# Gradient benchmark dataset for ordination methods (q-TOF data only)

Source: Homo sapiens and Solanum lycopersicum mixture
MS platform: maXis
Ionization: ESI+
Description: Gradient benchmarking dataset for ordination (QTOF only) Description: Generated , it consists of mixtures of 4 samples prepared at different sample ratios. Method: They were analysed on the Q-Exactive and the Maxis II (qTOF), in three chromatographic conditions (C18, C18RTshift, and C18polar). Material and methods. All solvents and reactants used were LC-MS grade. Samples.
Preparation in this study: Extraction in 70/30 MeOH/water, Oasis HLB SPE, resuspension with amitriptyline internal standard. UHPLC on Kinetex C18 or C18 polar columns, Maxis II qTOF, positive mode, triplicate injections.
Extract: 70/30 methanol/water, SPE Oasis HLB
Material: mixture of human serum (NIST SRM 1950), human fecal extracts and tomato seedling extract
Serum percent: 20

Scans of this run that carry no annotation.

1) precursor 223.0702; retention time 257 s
133.012[11]
137.963[14]
164.965[11]
169.034[65]
189.018[14]
190.999[100]
192.003[15]
196.976[38]
207.032[74]
208.031[16]
209.011[81]
209.038[19]
210.011[23]
211.066[11]
214.981[29]

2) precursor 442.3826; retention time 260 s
126.089[43]
135.079[29]
163.081[29]
178.984[41]
196.065[30]
315.173[100]
335.206[36]
336.214[31]
340.224[30]
353.163[39]
353.210[42]
380.262[29]
418.207[33]

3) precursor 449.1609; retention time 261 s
180.107[4]
183.114[6]
215.177[4]
236.161[4]
251.182[4]
253.191[5]
258.032[16]
260.025[4]
286.028[100]
287.028[15]
288.023[26]
299.242[5]
318.050[20]
319.066[4]
320.056[6]
364.097[6]
411.296[5]
447.325[4]

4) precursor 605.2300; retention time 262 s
126.089[5]
150.087[3]
315.051[18]
316.055[3]
342.098[3]
406.094[6]
479.122[4]
480.129[100]
481.130[29]
482.141[3]

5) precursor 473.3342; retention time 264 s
124.112[7]
148.117[7]
149.094[26]
161.134[28]
163.111[22]
187.150[7]
199.155[7]
255.212[22]
273.223[91]
274.223[23]
385.306[31]
386.320[10]
396.325[10]
397.322[10]
414.336[100]
415.337[28]
456.346[17]
471.307[8]

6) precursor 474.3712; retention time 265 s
131.084[6]
140.106[4]
147.114[5]
149.095[20]
161.132[32]
162.133[6]
163.112[10]
255.211[28]
256.215[6]
273.222[100]
274.225[21]
385.309[26]
386.314[8]
396.326[18]
397.321[6]
414.337[88]
415.340[25]
456.347[11]

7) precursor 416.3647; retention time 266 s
107.086[5]
114.091[6]
124.111[7]
126.127[9]
145.099[5]
147.116[16]
159.116[8]
161.132[95]
162.135[12]
173.133[9]
199.149[6]
255.211[60]
256.215[17]
273.221[100]
274.225[19]
398.341[90]
399.344[25]
414.339[6]

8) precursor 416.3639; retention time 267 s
107.085[6]
114.091[9]
124.111[6]
126.126[11]
135.116[6]
145.100[8]
147.116[16]
159.117[11]
161.132[100]
162.136[12]
163.113[5]
173.132[7]
255.211[68]
256.215[14]
273.221[96]
274.225[19]
398.342[85]
399.344[26]

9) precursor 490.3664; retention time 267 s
121.064[5]
161.095[5]
161.132[7]
165.091[5]
178.122[5]
255.211[30]
256.214[6]
273.221[43]
274.225[9]
383.294[29]
384.297[8]
412.321[30]
413.325[9]
430.331[100]
431.335[29]
432.337[4]
472.341[15]
473.345[5]

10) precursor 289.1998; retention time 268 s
152.105[9]
199.086[47]
200.085[25]
213.104[52]
214.106[33]
215.153[13]
227.119[14]
228.125[69]
229.133[31]
230.140[19]
231.152[15]
241.136[12]
242.139[13]
243.148[100]
244.150[21]
257.166[47]
258.172[87]
259.144[46]

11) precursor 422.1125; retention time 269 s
105.065[6]
130.063[7]
131.089[7]
145.103[8]
230.037[9]
258.029[15]
259.036[12]
260.029[9]
286.027[100]
287.027[24]
288.025[36]
295.143[9]
320.039[6]
331.223[6]
339.235[7]
365.176[6]
401.351[9]
419.360[9]

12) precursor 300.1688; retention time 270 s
97.066[7]
103.050[11]
107.085[9]
131.047[15]
133.102[5]
134.095[5]
141.070[100]
142.073[11]
149.133[6]
159.081[5]
168.060[5]
169.065[68]
170.069[14]
187.076[14]
197.061[21]
198.065[9]
215.070[15]
224.237[6]
